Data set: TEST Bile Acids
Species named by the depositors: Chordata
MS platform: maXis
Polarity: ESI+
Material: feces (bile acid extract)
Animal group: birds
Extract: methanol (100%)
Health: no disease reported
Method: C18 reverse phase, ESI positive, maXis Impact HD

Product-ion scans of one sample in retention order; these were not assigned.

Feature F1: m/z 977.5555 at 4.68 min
Peak m/z:
126.0206 208.0612 335.2369 339.2624 353.2413 354.1711 464.2832 465.2825 466.2858 478.2628 479.2681 480.2652 482.2887 483.3009 500.2456 500.3043 501.2455 544.2693
intensity:
36 28 55 51 55 28 999 310 80 446 97 32 196 47 170 62 66 30

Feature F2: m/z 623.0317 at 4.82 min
Peak m/z:
269.9373 289.9431 291.9377 329.9561 331.9535 351.9605 393.9690 413.9767 415.9714 455.9882 457.9837 475.9941 477.9880 478.9887 540.0058 541.0060 558.0161 623.0318
intensity:
49 74 54 43 113 72 209 138 152 190 57 217 387 49 999 129 347 998

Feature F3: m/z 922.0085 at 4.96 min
Peak m/z:
126.0242 202.0149 338.2595 355.2676 356.2619 373.2705 414.2992 432.3047 459.3156 472.3045 473.3065 474.3165 517.2452 677.9795 789.9900 918.3713 922.0115
intensity:
9 9 9 25 18 14 15 14 12 275 62 9 8 9 31 8 999

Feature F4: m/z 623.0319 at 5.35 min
Peak m/z:
287.9481 289.9437 331.9536 351.9584 353.9545 393.9700 395.9643 413.9764 415.9717 455.9867 457.9824 475.9936 477.9886 478.9894 540.0052 541.0089 558.0161 623.0316
intensity:
40 51 109 59 46 197 43 144 122 169 55 242 374 44 987 115 318 999

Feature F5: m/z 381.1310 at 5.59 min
Peak m/z:
119.0853 147.1133 161.1324 174.1413 185.1331 187.1490 199.1520 211.1471 223.2068 225.1644 254.2003 255.2104 257.0717 273.2193 283.2420 339.9391 365.3336 381.1308
intensity:
94 111 70 59 79 73 164 90 137 62 82 109 66 63 84 63 80 999

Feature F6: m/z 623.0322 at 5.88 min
Peak m/z:
289.9460 290.9293 291.9387 331.9519 351.9596 353.9565 393.9722 413.9774 415.9728 455.9870 457.9838 475.9925 477.9887 478.9878 540.0065 541.0090 558.0162 623.0320
intensity:
65 41 42 95 92 53 211 137 132 196 60 232 394 43 999 127 345 984

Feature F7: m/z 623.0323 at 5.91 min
Peak m/z:
289.9444 290.9270 329.9562 331.9552 351.9597 353.9556 393.9704 413.9760 415.9727 455.9875 457.9828 475.9933 477.9891 478.9897 540.0062 541.0090 558.0172 623.0314
intensity:
48 42 43 96 72 45 196 142 131 186 77 202 361 45 999 96 284 860

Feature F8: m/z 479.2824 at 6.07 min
Peak m/z:
107.0877 121.0996 133.1006 147.1151 149.1340 161.0946 161.1335 163.1130 163.1519 173.0951 175.1109 189.1636 245.2279 246.2304 381.3139 382.3163 399.3215 479.2753
intensity:
45 59 45 47 62 150 117 57 44 55 65 134 190 70 999 298 62 50

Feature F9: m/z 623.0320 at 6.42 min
Peak m/z:
269.9362 289.9451 329.9577 331.9548 351.9571 353.9545 393.9706 395.9671 413.9763 415.9724 455.9865 457.9829 475.9923 477.9893 540.0051 541.0073 558.0157 623.0308
intensity:
40 65 38 96 62 44 218 51 143 129 200 55 234 380 999 113 333 973

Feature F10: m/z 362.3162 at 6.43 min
Peak m/z:
96.0445 112.0875 114.0674 119.0910 124.0520 126.0679 138.0611 139.0728 140.0835 194.1875 292.2920 362.3151
intensity:
20 20 19 23 100 58 38 118 20 20 58 999

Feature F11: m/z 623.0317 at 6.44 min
Peak m/z:
289.9421 329.9578 331.9527 351.9589 353.9522 373.9644 393.9695 413.9764 415.9708 455.9883 457.9835 475.9952 477.9886 478.9828 540.0053 541.0085 558.0152 623.0311
intensity:
56 43 110 94 46 45 196 151 122 191 61 211 387 47 999 123 317 954

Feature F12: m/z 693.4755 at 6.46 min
Peak m/z:
104.1059 139.0712 184.0718 248.1713 328.2115 540.0200 622.0308 691.4679 693.4755
intensity:
32 15 142 14 15 17 17 14 999

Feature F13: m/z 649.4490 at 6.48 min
Peak m/z:
184.0717 254.1057 323.2100 337.2108 383.2027 481.2681 649.4505
intensity:
144 31 29 31 24 30 999

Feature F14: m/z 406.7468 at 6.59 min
Peak m/z:
124.9973 148.9940 163.0158 189.0009 214.9452 221.0605 243.0670 255.0726 327.1645 333.1616 334.1667 335.1651 336.1694 337.1646 347.1827 351.1622 352.1663 353.1716
intensity:
150 93 165 67 88 104 88 137 115 222 86 999 254 74 77 253 103 251

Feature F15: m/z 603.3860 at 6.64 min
Peak m/z:
104.1106 135.1220 141.0530 149.1392 163.0016 165.0867 199.0205 205.1271 217.0296 227.1767 364.3186 411.0205 445.3719 585.3382 603.3884
intensity:
50 44 45 64 92 151 999 49 214 49 48 44 44 48 106

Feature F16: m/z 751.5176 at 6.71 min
Peak m/z:
117.0759 184.0725 301.1251 361.2697 367.3437 429.0240 478.3219 479.3434 542.4947 602.0222 751.5200
intensity:
19 247 18 31 22 21 22 18 23 18 999

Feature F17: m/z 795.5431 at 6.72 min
Peak m/z:
105.1164 135.0910 146.9830 184.0734 185.0770 502.3362 575.4990 795.5473
intensity:
20 21 29 999 32 30 24 342

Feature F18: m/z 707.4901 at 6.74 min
Peak m/z:
133.0863 184.0739 185.0780 186.0771 337.2037 478.3232 622.0251 707.4916
intensity:
10 462 71 17 15 15 9 999

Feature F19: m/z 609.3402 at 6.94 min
Peak m/z:
184.0756 416.3042 449.2233 514.7963 607.3202 609.3398
intensity:
54 46 53 45 112 999

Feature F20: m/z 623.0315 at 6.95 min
Peak m/z:
287.9471 289.9425 329.9574 331.9535 351.9605 353.9571 393.9709 413.9740 415.9725 455.9858 457.9845 475.9933 477.9885 478.9884 540.0074 541.0082 558.0158 623.0320
intensity:
41 69 42 107 86 54 199 136 125 189 71 195 350 49 932 108 285 999

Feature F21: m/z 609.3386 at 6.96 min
Peak m/z:
123.0721 196.8718 213.1245 281.1155 283.2636 288.8780 549.3484 609.3390
intensity:
21 21 27 23 20 22 23 999

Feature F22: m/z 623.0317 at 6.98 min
Peak m/z:
269.9366 289.9419 331.9534 351.9579 353.9525 373.9658 393.9697 413.9774 415.9737 455.9885 457.9831 475.9933 477.9901 540.0064 541.0076 558.0159 559.0183 623.0317
intensity:
52 57 101 64 56 48 227 154 164 186 69 238 325 999 137 332 47 977

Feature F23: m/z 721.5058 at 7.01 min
Peak m/z:
173.1169 184.0761 239.1999 265.1119 542.4857 577.5078 578.5170 666.4896 721.5058
intensity:
18 135 24 18 34 54 48 19 999

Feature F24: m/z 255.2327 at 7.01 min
Peak m/z:
95.0974 109.0998 111.0815 114.0897 116.1061 136.1160 139.1152 149.1297 152.9269 163.1377 170.0707 189.0840 198.0999 228.0409
intensity:
492 859 830 591 894 999 471 915 542 542 520 500 535 542

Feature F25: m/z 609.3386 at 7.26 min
Peak m/z:
229.1585 231.1704 609.3348
intensity:
50 50 999

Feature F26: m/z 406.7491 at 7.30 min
Peak m/z:
163.0166 165.0316 184.0707 193.0694 225.0445 239.0632 240.0982 249.0500 253.0719 281.1110 327.1657 329.1781 331.1288 333.1606 334.1705 335.1675 336.1780 337.1582
intensity:
327 145 203 155 139 134 173 133 168 164 162 133 196 310 296 999 140 148

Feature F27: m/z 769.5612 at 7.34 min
Peak m/z:
146.9825 164.0085 184.0729 185.0751 341.3059 597.4778 598.4861 625.5214 626.5148 627.5319 628.5415 629.5507 630.5551 723.4910 758.5641 759.5856 760.5743 766.5262
intensity:
30 40 999 41 51 37 27 44 29 162 90 100 41 22 94 58 24 25

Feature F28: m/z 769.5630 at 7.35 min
Peak m/z:
146.9805 164.0069 184.0728 185.0741 186.0757 341.2988 597.4753 598.4855 625.5129 627.5335 628.5380 629.5480 630.5468 721.4830 758.5715 759.5704 766.5513 767.5411
intensity:
70 30 999 47 23 47 26 26 24 161 104 88 45 36 63 28 23 32

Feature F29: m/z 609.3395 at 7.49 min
Peak m/z:
184.0724 279.1517 280.2638 319.1916 609.3377
intensity:
47 48 51 48 999

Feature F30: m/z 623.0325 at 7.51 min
Peak m/z:
289.9428 290.9272 331.9534 333.9517 351.9604 353.9549 393.9699 413.9766 415.9719 455.9857 457.9836 475.9944 477.9894 478.9872 540.0065 541.0095 558.0173 623.0321
intensity:
69 47 129 43 92 44 239 153 140 193 73 234 445 47 999 137 336 894

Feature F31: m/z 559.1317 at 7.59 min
Peak m/z:
223.0652 224.0632 225.0470 226.0434 227.0407 270.9793 285.0107 286.0125 287.0084 299.0598 300.0589 301.0588 302.0605 355.0767 356.0721 357.0668 358.0671 559.1304
intensity:
49 69 97 44 103 22 47 48 80 66 32 82 32 35 39 97 36 999

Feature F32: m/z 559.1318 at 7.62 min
Peak m/z:
209.0319 223.0636 224.0621 225.0615 226.0434 227.0386 267.9996 285.0022 287.0117 299.0572 300.0614 301.0585 303.0236 311.2904 357.0773 358.0735 557.3972 559.1315
intensity:
37 95 64 179 97 34 52 45 56 41 73 124 47 53 110 51 65 999

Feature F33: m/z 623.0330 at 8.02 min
Peak m/z:
125.9920 269.9379 287.9509 289.9450 329.9585 331.9530 351.9604 393.9715 413.9761 415.9744 455.9862 457.9832 475.9960 477.9893 540.0060 541.0106 558.0179 623.0320
intensity:
45 45 46 53 53 117 71 203 129 137 215 67 192 423 999 116 313 982

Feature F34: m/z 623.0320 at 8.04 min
Peak m/z:
287.9473 289.9433 290.9295 331.9539 351.9601 373.9651 393.9704 413.9771 415.9724 455.9866 457.9814 475.9928 477.9879 478.9877 540.0068 541.0099 558.0165 623.0332
intensity:
53 64 46 128 80 54 218 126 135 197 45 207 403 57 931 110 359 999

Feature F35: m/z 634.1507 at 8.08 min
Peak m/z:
223.0632 225.0620 227.0415 287.0084 288.0085 299.0625 300.0688 301.0613 302.0636 303.0576 355.0674 356.0702 357.0659 358.0690 359.0700 360.0377 361.0258 634.1527
intensity:
50 53 46 51 36 55 53 99 36 33 42 60 95 94 58 37 39 999

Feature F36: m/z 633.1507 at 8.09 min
Peak m/z:
223.0633 224.0668 225.0585 226.0452 227.0404 285.0097 287.0078 299.0644 300.0633 301.0590 355.0689 356.0699 357.0692 358.0677 359.0285 361.0254 375.0821 633.1503
intensity:
119 57 105 59 81 82 124 87 73 128 97 88 168 68 39 103 36 999

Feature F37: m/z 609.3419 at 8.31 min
Peak m/z:
109.0982 217.1196 235.1349 236.1441 258.1515 259.1524 276.1726 277.1688 283.2455 322.1665 336.1831 434.3091 607.4493 609.3417
intensity:
46 105 112 55 73 82 97 70 47 116 80 46 72 999

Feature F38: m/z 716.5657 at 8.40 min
Peak m/z:
117.0932 135.1121 184.0714 185.0754 252.2676 264.2693 265.2759 518.4892 575.4971 577.5157
intensity:
69 90 999 124 116 421 82 96 88 50

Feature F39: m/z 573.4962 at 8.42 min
Peak m/z:
101.0735 121.0662 167.0652 209.0747 213.0733 248.0394 571.4043 571.4584 573.4949
intensity:
22 29 23 22 70 23 30 161 999

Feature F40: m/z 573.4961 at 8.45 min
Peak m/z:
138.0175 148.0054 151.9879 184.0742 185.0843 212.0339 571.4558 571.5119 573.4941
intensity:
40 31 32 49 32 33 36 31 999

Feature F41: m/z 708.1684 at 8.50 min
Peak m/z:
184.0743 223.0629 224.0643 225.0427 286.0098 299.0630 300.0633 301.0594 302.0629 355.0667 356.0681 357.0673 358.0671 359.0286 359.0659 361.0266 431.0946 708.1708
intensity:
62 65 49 38 29 50 40 53 43 51 57 115 45 30 54 87 33 999

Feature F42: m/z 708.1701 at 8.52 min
Peak m/z:
167.0577 184.0714 223.0618 225.0459 285.0076 287.0062 299.0647 300.0618 301.0598 302.0580 355.0680 356.0730 357.0676 358.0688 359.0622 361.0277 362.0315 708.1710
intensity:
46 40 42 47 35 35 53 36 90 37 56 98 159 48 38 82 42 999

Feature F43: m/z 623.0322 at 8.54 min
Peak m/z:
289.9446 291.9365 331.9536 351.9608 353.9567 373.9624 393.9715 413.9781 415.9723 455.9864 457.9821 475.9939 477.9898 478.9859 540.0065 541.0085 558.0168 623.0324
intensity:
78 54 111 93 56 56 206 145 134 196 53 244 394 55 999 121 343 967

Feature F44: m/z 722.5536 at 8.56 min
Peak m/z:
184.0728 288.1718 441.2943 720.5439 722.5552
intensity:
927 53 49 53 999

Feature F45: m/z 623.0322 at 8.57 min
Peak m/z:
289.9436 329.9562 331.9552 351.9611 352.9450 393.9693 413.9769 415.9726 455.9866 457.9865 475.9957 477.9889 478.9878 540.0065 541.0093 558.0168 559.0174 623.0328
intensity:
73 41 134 90 45 223 131 135 182 68 251 408 51 978 127 384 44 999

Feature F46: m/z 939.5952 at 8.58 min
Peak m/z:
184.0715 219.1752 415.1805 416.1788 417.1829 471.2377 472.2449 527.3036 528.3060 563.2354 564.2301 565.2358 581.2470 582.2541 583.2333 694.3696 782.5761 939.5967
intensity:
22 11 34 31 13 30 30 38 40 14 10 10 14 11 10 16 10 999

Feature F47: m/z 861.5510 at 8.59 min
Peak m/z:
184.0725 219.1742 267.1249 268.0022 283.9982 415.1765 416.1786 471.2379 472.2417 527.2996 528.2996 563.2258 564.2228 581.2336 619.2922 675.3558 676.3502 731.4147
intensity:
302 130 104 124 163 999 212 597 245 808 176 161 84 105 107 113 108 106

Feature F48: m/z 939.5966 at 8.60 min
Peak m/z:
143.0717 184.0739 219.1728 375.2328 416.1750 455.3175 456.3215 471.2284 472.2393 509.3392 527.3086 528.2986 529.2964 582.2354 620.2926 676.3589 782.5630 939.5958
intensity:
23 34 29 21 27 50 22 49 52 56 28 58 38 35 45 27 23 999

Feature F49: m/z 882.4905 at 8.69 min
Peak m/z:
104.1155 186.0678 233.1850 261.0925 283.9978 303.9856 305.9814 306.9809 307.9804 880.4749 882.4860
intensity:
20 21 23 20 31 66 999 134 43 48 121

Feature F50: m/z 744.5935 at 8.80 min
Peak m/z:
184.0729 252.2674 253.2713 264.2687 265.2726 282.2779 300.2881 306.2821 534.5295 546.5244 547.5225 548.5400 564.5347 565.5328 603.5364 604.5379 605.5410 726.5820
intensity:
345 191 66 999 220 145 51 32 62 150 76 41 65 48 251 112 61 44

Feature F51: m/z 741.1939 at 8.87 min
Peak m/z:
149.0450 167.0552 225.0424 239.0945 240.0954 281.0520 285.0096 299.0611 300.0625 301.0597 344.9774 355.0688 359.0286 360.0291 361.0265 415.0379 416.0372 429.0890
intensity:
86 402 214 312 63 108 78 999 235 130 154 147 490 148 98 192 85 76

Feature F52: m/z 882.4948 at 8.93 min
Peak m/z:
104.1043 146.9851 283.9984 303.9834 305.9806 306.9805 307.9797 880.4672 882.4933
intensity:
26 29 49 25 999 153 49 32 123

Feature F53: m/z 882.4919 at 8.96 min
Peak m/z:
104.1072 239.2369 247.9875 268.0213 283.9915 285.0047 303.9830 305.9814 306.9821 307.9804 314.1738 577.5312 578.5328 782.5617 880.5016 882.4957
intensity:
47 24 20 27 28 24 80 999 195 30 25 24 27 25 30 141

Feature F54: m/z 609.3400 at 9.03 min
Peak m/z:
135.1149 285.0087 300.0657 351.2151 355.0807 606.4379 609.3375
intensity:
44 78 55 42 45 65 999

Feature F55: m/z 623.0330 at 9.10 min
Peak m/z:
289.9440 291.9376 331.9557 351.9601 353.9556 393.9692 395.9672 413.9765 415.9712 455.9870 457.9826 475.9938 477.9891 540.0055 541.0088 558.0165 559.0178 623.0312
intensity:
72 38 106 59 55 201 46 101 134 166 53 217 341 967 118 305 42 999

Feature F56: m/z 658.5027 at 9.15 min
Peak m/z:
150.0775 173.0904 184.0746 221.0388 432.2340 434.2534 525.2102 544.3602 546.3754 547.3665 547.3944 656.2024 656.4818 658.5046
intensity:
37 37 37 34 109 110 35 91 163 62 53 36 117 999

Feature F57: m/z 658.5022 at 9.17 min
Peak m/z:
299.2239 434.2506 546.3808 547.3836 548.3809 656.5472 658.5015
intensity:
36 58 257 81 48 37 999

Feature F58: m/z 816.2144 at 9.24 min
Peak m/z:
167.0560 184.0734 225.0432 239.0948 240.0965 281.0511 285.0097 299.0612 300.0619 301.0593 344.9758 355.0695 356.0702 357.0691 359.0283 360.0300 373.0797 415.0376
intensity:
439 272 251 752 148 124 287 910 263 140 113 999 347 229 356 114 129 153

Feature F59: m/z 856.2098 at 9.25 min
Peak m/z:
167.0551 223.0640 299.0618 300.0627 301.0598 355.0696 356.0697 357.0690 358.0687 359.0274 360.0293 361.0255 371.1023 372.1034 373.0964 375.0826 431.0876 856.2068
intensity:
79 142 197 129 188 351 358 362 167 169 130 160 109 111 130 76 86 999

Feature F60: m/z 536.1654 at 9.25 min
Peak m/z:
149.0448 167.0550 223.0614 225.0444 239.0932 264.2682 281.0504 281.2942 282.2798 299.0614 300.0617 301.0584 344.9768 345.9773 359.0252 415.0359 416.0386 417.0339
intensity:
92 474 48 112 158 98 122 54 243 999 295 139 206 67 137 139 65 50

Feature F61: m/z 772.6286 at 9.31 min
Peak m/z:
125.0012 146.9809 184.0725 185.0762 252.2678 264.2673 265.2715 282.2818 283.2777 299.0606 328.3289 339.2987 355.0681 574.5483 575.5569 592.5620 593.5763 628.5438
intensity:
37 30 999 85 90 524 103 50 26 35 25 35 35 76 69 25 51 25

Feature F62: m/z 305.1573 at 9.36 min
Peak m/z:
165.0154 178.0618 193.0105 194.0162 305.1577
intensity:
102 53 424 79 999

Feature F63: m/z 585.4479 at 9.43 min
Peak m/z:
254.2818 264.2687 280.2616 282.2769 283.2810 300.2888 308.3001 310.3101 318.2982 333.1639 403.3983 558.0146 566.5516 583.4326 583.4934 585.4482
intensity:
32 41 55 149 31 87 34 51 30 41 32 82 42 64 41 999

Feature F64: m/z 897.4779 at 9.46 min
Peak m/z:
107.0523 149.0592 163.1135 164.1118 205.1217 219.1732 415.1771 471.2378 472.2462 513.2515 563.2271 564.2302 565.2358 619.2936 620.2932 675.3533 676.3608 731.4267
intensity:
84 87 186 55 121 64 223 66 43 50 999 372 80 495 204 423 150 52

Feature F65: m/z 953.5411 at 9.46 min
Peak m/z:
107.0489 149.0592 150.0646 163.1124 205.1189 231.1009 415.1841 472.2377 563.2238 564.2378 619.2902 620.2913 675.3532 676.3583 711.2829 731.4116 732.4220 767.3453
intensity:
85 83 84 317 92 107 214 99 999 328 542 188 320 177 69 296 121 70

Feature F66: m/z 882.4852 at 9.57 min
Peak m/z:
104.1068 121.1013 146.9791 259.9353 262.9106 303.9865 305.9799 306.9822 478.3440
intensity:
60 35 39 33 33 45 999 206 43

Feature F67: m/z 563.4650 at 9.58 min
Peak m/z:
107.0536 153.0559 181.0454 191.1066 207.0996 209.1152 210.1210 211.1198 219.1002 237.1128 238.1148 281.2921 282.2791 283.2772 299.3140 309.3234 310.3090 561.4247
intensity:
54 120 77 128 42 999 225 40 85 500 91 68 353 46 52 74 300 38

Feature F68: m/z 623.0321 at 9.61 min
Peak m/z:
269.9371 289.9437 331.9528 351.9580 353.9566 393.9709 413.9763 415.9717 455.9873 457.9822 475.9934 477.9892 478.9873 540.0058 541.0093 558.0171 559.0176 623.0328
intensity:
46 67 124 74 68 225 125 152 213 59 261 418 46 969 108 323 49 999

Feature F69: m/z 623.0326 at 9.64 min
Peak m/z:
289.9432 331.9534 333.9487 351.9608 353.9580 393.9704 413.9758 415.9737 455.9880 457.9875 475.9938 477.9893 478.9873 540.0057 541.0096 558.0170 559.0201 623.0325
intensity:
53 96 42 76 43 209 141 138 198 73 216 412 48 986 90 348 45 999

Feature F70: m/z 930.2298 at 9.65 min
Peak m/z:
223.0644 299.0627 300.0620 301.0607 355.0695 356.0704 357.0667 358.0722 359.0273 360.0287 361.0257 371.1003 372.1028 373.0990 429.0887 430.0907 431.0882 930.2274
intensity:
290 437 308 268 835 627 999 308 412 251 413 338 241 370 234 319 287 590

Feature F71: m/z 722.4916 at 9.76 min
Peak m/z:
383.1390 439.2034 440.2072 495.2654 496.2691 497.2729 551.3279 552.3312 553.3353 607.3914 608.3948 609.3990 663.4532 664.4584 665.4611 685.4368 686.4340
intensity:
31 195 53 982 294 56 999 356 58 770 377 63 405 163 53 410 21

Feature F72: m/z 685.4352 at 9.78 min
Peak m/z:
497.2733 685.4346
intensity:
9 999

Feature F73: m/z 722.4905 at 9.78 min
Peak m/z:
439.2037 440.2076 495.2649 496.2686 497.2740 551.3277 552.3321 553.3327 607.3896 608.3939 609.3973 663.4521 664.4561 665.4586 685.4346
intensity:
161 37 861 266 50 999 323 56 745 296 57 373 189 36 306

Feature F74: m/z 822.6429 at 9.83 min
Peak m/z:
146.9811 163.1034 184.0732 252.2727 264.2699 282.2765 288.0945 303.0621 355.0800 484.3250 504.3430 628.5980 806.6459 820.6091 822.6431
intensity:
15 12 90 15 69 12 15 15 11 28 27 44 11 12 999
